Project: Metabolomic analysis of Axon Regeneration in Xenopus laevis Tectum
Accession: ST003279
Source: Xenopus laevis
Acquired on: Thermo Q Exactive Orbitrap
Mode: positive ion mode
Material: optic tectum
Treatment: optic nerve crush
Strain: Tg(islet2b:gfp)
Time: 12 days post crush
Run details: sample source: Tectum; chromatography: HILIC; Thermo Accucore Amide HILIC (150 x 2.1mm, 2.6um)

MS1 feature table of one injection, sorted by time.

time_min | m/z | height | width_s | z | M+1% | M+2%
4.63 | 97.0762 | 7.2e5 | 6 | - | - | -
4.63 | 148.1134 | 3.6e5 | 5 | - | - | -
4.63 | 148.1327 | 2.4e5 | 4 | - | - | -
4.63 | 284.2056 | 1.7e5 | 38 | - | - | -
4.63 | 147.1171 | 1.0e5 | 17 | - | - | -
4.67 | 197.0001 | 2.3e5 | 5 | - | - | -
4.67 | 238.0265 | 1.2e5 | 7 | - | - | -
4.72 | 105.1083 | 1.5e5 | 9 | - | - | -
4.72 | 108.0682 | 9.3e4 | 67 | - | - | -
4.74 | 148.1135 | 2.6e5 | 6 | - | - | -
4.74 | 87.7074 | 9.9e4 | 13 | - | - | -
4.74 | 242.0520 | 9.7e4 | 31 | - | - | -
4.76 | 243.1825 | 1.4e6 | 6 | 1 | 13 | 28
4.76 | 207.2060 | 9.6e5 | 6 | 1 | 17 | -
4.76 | 83.0404 | 9.5e4 | 14 | - | - | -
4.77 | 90.0916 | 8.3e5 | 48 | - | - | -
4.79 | 208.1172 | 4.0e5 | 17 | - | - | -
4.79 | 122.0962 | 3.6e5 | 63 | - | - | -
4.84 | 88.0760 | 8.7e5 | 10 | - | - | -
4.84 | 76.0761 | 9.5e4 | 23 | - | - | -
4.86 | 168.1225 | 1.6e5 | 48 | - | - | -
4.90 | 243.1825 | 1.3e6 | 8 | 1 | 11 | -
4.90 | 79.9901 | 9.5e5 | 13 | - | - | -
4.90 | 253.2112 | 5.3e5 | 7 | - | - | -
4.90 | 332.3298 | 4.9e5 | 8 | - | - | -
4.90 | 304.2986 | 4.5e5 | 4 | 1 | 22 | -
4.90 | 133.1050 | 2.9e5 | 18 | - | - | -
4.90 | 173.1279 | 2.8e5 | 15 | - | - | -
4.90 | 298.3093 | 2.7e5 | 6 | - | - | -
4.90 | 196.2053 | 2.5e5 | 14 | - | - | -
4.90 | 336.2730 | 1.8e5 | 4 | - | - | -
4.90 | 789.4104 | 1.5e5 | 6 | - | - | -
4.90 | 104.7054 | 1.3e5 | 9 | - | - | -
4.90 | 87.7110 | 1.2e5 | 7 | - | - | -
4.90 | 203.9948 | 1.0e5 | 8 | - | - | -
4.90 | 104.7046 | 1.0e5 | 9 | - | - | -
4.90 | 87.7092 | 9.8e4 | 7 | - | - | -
4.90 | 261.1300 | 9.6e4 | 23 | - | - | -
4.95 | 179.1479 | 5.7e5 | 9 | - | - | -
4.95 | 192.1223 | 9.2e4 | 41 | - | - | -
5.02 | 144.9817 | 1.2e6 | 20 | - | - | -
5.02 | 104.1030 | 6.0e5 | 9 | - | - | -
5.02 | 217.1039 | 1.5e5 | 12 | - | - | -
5.04 | 104.0957 | 5.8e5 | 7 | 1 | 10 | -
5.04 | 215.1248 | 9.4e4 | 10 | - | - | -
5.07 | 96.9223 | 5.5e5 | 3 | - | - | -
5.07 | 256.2993 | 4.3e5 | 6 | - | - | -
5.07 | 298.3099 | 3.4e5 | 4 | 1 | 23 | -
5.07 | 80.9484 | 3.3e5 | 5 | - | - | -
5.07 | 121.0160 | 3.2e5 | 9 | - | - | -
5.07 | 196.2058 | 3.2e5 | 3 | - | - | -
5.07 | 273.1664 | 3.0e5 | 10 | - | - | -
5.07 | 233.0782 | 1.9e5 | 5 | - | - | -
5.07 | 300.3254 | 1.8e5 | 5 | - | - | -
5.07 | 318.2914 | 1.6e5 | 6 | - | - | -
5.07 | 146.1173 | 1.6e5 | 6 | - | - | -
5.07 | 278.0665 | 1.5e5 | 7 | 2 | 49 | -
5.07 | 313.1978 | 1.5e5 | 5 | - | - | -
5.07 | 333.3335 | 1.4e5 | 6 | - | - | -
5.07 | 277.1043 | 1.2e5 | 5 | - | - | -
5.07 | 329.1717 | 1.1e5 | 4 | - | - | -
5.07 | 85.0766 | 1.1e5 | 5 | - | - | -
5.07 | 139.0864 | 1.1e5 | 5 | - | - | -
5.07 | 289.1406 | 1.1e5 | 5 | - | - | -
5.07 | 121.0683 | 9.9e4 | 5 | - | - | -
5.09 | 146.9802 | 1.0e6 | 4 | 1 | 4 | -
5.09 | 88.0761 | 9.9e5 | 7 | - | - | -
5.09 | 86.0970 | 8.8e5 | 3 | - | - | -
5.09 | 90.9772 | 6.2e5 | 4 | - | - | -
5.09 | 137.1185 | 6.2e5 | 4 | - | - | -
5.09 | 195.1225 | 5.2e5 | 4 | - | - | -
5.09 | 176.1642 | 4.2e5 | 8 | 1 | 16 | -
5.09 | 232.1150 | 4.1e5 | 7 | - | - | -
5.09 | 97.0763 | 3.8e5 | 13 | - | - | -
5.09 | 122.9246 | 3.8e5 | 4 | - | - | -
5.09 | 120.1018 | 3.2e5 | 30 | - | - | -
5.09 | 112.8959 | 3.0e5 | 4 | - | - | -
5.09 | 265.1111 | 2.7e5 | 8 | - | - | -
5.09 | 106.9508 | 2.6e5 | 5 | - | - | -
5.09 | 203.2228 | 1.9e5 | 4 | - | - | -
5.09 | 98.9193 | 1.8e5 | 4 | - | - | -
5.09 | 200.0229 | 1.7e5 | 3 | - | - | -
5.09 | 150.0582 | 1.6e5 | 6 | - | - | -
5.09 | 182.0858 | 1.5e5 | 5 | - | - | -
5.09 | 114.8929 | 1.3e5 | 4 | - | - | -
5.09 | 198.0597 | 1.2e5 | 5 | - | - | -
5.09 | 190.9116 | 1.1e5 | 8 | - | - | -
5.09 | 271.1300 | 9.7e4 | 5 | - | - | -
5.16 | 285.3338 | 9.4e5 | 4 | - | - | -
5.16 | 90.9771 | 6.2e5 | 4 | - | - | -
5.16 | 256.2992 | 3.4e5 | 4 | 1 | 19 | -
5.16 | 332.3303 | 3.4e5 | 4 | 1 | 21 | -
5.16 | 96.9221 | 2.9e5 | 4 | - | - | -
5.16 | 304.2991 | 2.8e5 | 4 | - | - | -
5.16 | 196.2056 | 2.2e5 | 4 | - | - | -
5.16 | 298.3098 | 2.2e5 | 4 | - | - | -
5.16 | 158.9638 | 1.5e5 | 4 | - | - | -
5.16 | 80.9484 | 1.5e5 | 4 | - | - | -
5.16 | 313.1977 | 1.5e5 | 4 | 1 | 14 | -
5.16 | 139.1227 | 1.4e5 | 4 | - | - | -
5.16 | 318.2915 | 1.2e5 | 4 | - | - | -
5.16 | 277.1042 | 1.1e5 | 4 | - | - | -
5.16 | 114.1108 | 1.1e5 | 4 | - | - | -
5.16 | 245.1799 | 1.1e5 | 4 | - | - | -
5.16 | 98.9192 | 1.0e5 | 6 | - | - | -
5.16 | 203.1750 | 1.0e5 | 4 | - | - | -
5.16 | 146.1173 | 9.8e4 | 4 | - | - | -
5.16 | 300.3254 | 9.7e4 | 4 | - | - | -
5.21 | 132.1016 | 3.8e5 | 4 | - | - | -
5.23 | 132.0028 | 2.0e5 | 6 | - | - | -
5.26 | 105.0420 | 1.3e6 | 5 | - | - | -
5.26 | 113.1074 | 1.1e6 | 5 | - | - | -
5.26 | 132.1018 | 9.9e5 | 3 | - | - | -
5.26 | 118.1227 | 7.7e5 | 5 | - | - | -
5.26 | 116.1071 | 7.2e5 | 5 | - | - | -
5.26 | 105.1042 | 5.2e5 | 3 | 1 | 6 | -
5.26 | 285.3338 | 5.0e5 | 5 | 1 | 9 | -
5.26 | 158.9638 | 4.6e5 | 3 | - | - | -
5.26 | 75.1003 | 3.4e5 | 5 | - | - | -
5.26 | 106.9507 | 3.2e5 | 4 | - | - | -
5.26 | 102.0916 | 3.1e5 | 4 | - | - | -
5.26 | 104.9924 | 2.9e5 | 4 | - | - | -
5.26 | 111.0918 | 2.9e5 | 4 | - | - | -
5.26 | 88.0761 | 2.8e5 | 4 | - | - | -
5.26 | 83.0603 | 2.4e5 | 6 | - | - | -
5.26 | 82.0530 | 2.2e5 | 4 | - | - | -
5.26 | 176.1642 | 2.2e5 | 4 | - | - | -
5.26 | 182.0857 | 2.1e5 | 4 | - | - | -
5.26 | 80.9484 | 2.1e5 | 6 | - | - | -
5.26 | 256.2992 | 1.8e5 | 5 | - | - | -
5.26 | 255.1560 | 1.7e5 | 5 | - | - | -
5.26 | 96.9222 | 1.6e5 | 4 | - | - | -
5.26 | 97.0764 | 1.6e5 | 4 | - | - | -
5.26 | 304.2991 | 1.5e5 | 4 | - | - | -
5.26 | 125.1073 | 1.4e5 | 4 | - | - | -
5.26 | 120.1019 | 1.4e5 | 5 | - | - | -
5.26 | 298.3098 | 1.3e5 | 5 | 1 | 25 | -
5.26 | 130.1589 | 1.2e5 | 5 | - | - | -
5.26 | 86.0969 | 1.2e5 | 4 | - | - | -
5.26 | 215.1250 | 1.1e5 | 4 | - | - | -
5.26 | 243.1829 | 1.0e5 | 10 | - | - | -
5.30 | 121.0161 | 4.4e5 | 4 | - | - | -
5.30 | 87.0920 | 3.8e5 | 5 | - | - | -
5.30 | 81.9882 | 2.7e5 | 5 | - | - | -
5.30 | 75.1005 | 2.6e5 | 7 | - | - | -
5.30 | 199.9899 | 1.6e5 | 4 | - | - | -
5.30 | 214.0055 | 1.1e5 | 5 | - | - | -
5.30 | 146.0683 | 1.0e5 | 5 | - | - | -
5.30 | 106.0394 | 9.7e4 | 5 | - | - | -
5.30 | 100.0872 | 9.4e4 | 5 | - | - | -
5.35 | 144.9819 | 1.3e6 | 4 | 1 | 5 | -
5.35 | 158.9638 | 1.3e6 | 4 | - | - | -
5.35 | 113.1074 | 1.2e6 | 4 | 1 | 7 | -
5.35 | 132.0030 | 1.0e6 | 4 | 1 | 3 | -
5.35 | 172.9794 | 8.9e5 | 4 | - | - | -
5.35 | 166.1070 | 8.6e5 | 4 | 1 | 8 | -
5.35 | 132.1017 | 8.2e5 | 4 | - | - | -
5.35 | 118.1227 | 7.8e5 | 4 | 1 | 5 | -
5.35 | 81.0452 | 7.7e5 | 8 | - | - | -
5.35 | 116.1070 | 7.5e5 | 4 | 1 | 6 | -
5.35 | 240.9664 | 6.7e5 | 4 | 1 | 4 | -
5.35 | 232.1150 | 5.9e5 | 4 | 1 | 8 | -
5.35 | 210.1331 | 5.8e5 | 4 | - | - | -
5.35 | 105.1042 | 5.1e5 | 4 | - | - | -
5.35 | 104.9924 | 5.1e5 | 4 | - | - | -
5.35 | 75.1003 | 4.8e5 | 4 | - | - | -
5.35 | 242.9248 | 4.7e5 | 4 | - | - | -
5.35 | 100.1123 | 4.2e5 | 4 | - | - | -
5.35 | 182.0856 | 3.7e5 | 4 | - | - | -
5.35 | 273.1664 | 3.7e5 | 4 | 1 | 12 | -
5.35 | 174.9376 | 3.6e5 | 4 | - | - | -
5.35 | 116.0706 | 3.4e5 | 4 | - | - | -
5.35 | 106.9507 | 3.2e5 | 4 | - | - | -
5.35 | 106.1114 | 3.2e5 | 4 | - | - | -
5.35 | 255.1560 | 2.9e5 | 4 | - | - | -
5.35 | 118.0863 | 2.8e5 | 4 | - | - | -
5.35 | 111.0918 | 2.8e5 | 4 | - | - | -
5.35 | 308.9537 | 2.8e5 | 4 | - | - | -
5.35 | 146.0185 | 2.7e5 | 6 | - | - | -
5.35 | 294.9381 | 2.5e5 | 4 | - | - | -
5.35 | 256.9404 | 2.5e5 | 4 | - | - | -
5.35 | 256.2992 | 2.5e5 | 4 | 1 | 17 | -
5.35 | 304.2990 | 2.4e5 | 4 | 1 | 21 | -
5.35 | 203.2226 | 2.4e5 | 4 | - | - | -
5.35 | 332.3302 | 2.4e5 | 4 | 1 | 20 | -
5.35 | 176.1642 | 2.3e5 | 4 | - | - | -
5.35 | 216.9222 | 2.2e5 | 4 | - | - | -
5.35 | 217.1041 | 2.2e5 | 4 | 1 | 9 | -
5.35 | 135.0027 | 2.1e5 | 4 | - | - | -
5.35 | 215.1249 | 2.1e5 | 4 | - | - | -
5.35 | 313.1976 | 2.0e5 | 4 | - | - | -
5.35 | 122.0811 | 1.9e5 | 4 | - | - | -
5.35 | 207.2063 | 1.9e5 | 5 | - | - | -
5.35 | 188.9532 | 1.9e5 | 4 | - | - | -
5.35 | 202.1796 | 1.9e5 | 4 | - | - | -
5.35 | 196.2056 | 1.8e5 | 4 | 1 | 14 | -
5.35 | 121.9743 | 1.8e5 | 4 | - | - | -
5.35 | 298.3096 | 1.8e5 | 4 | - | - | -
5.35 | 106.1138 | 1.8e5 | 4 | - | - | -
5.35 | 166.0860 | 1.7e5 | 5 | - | - | -
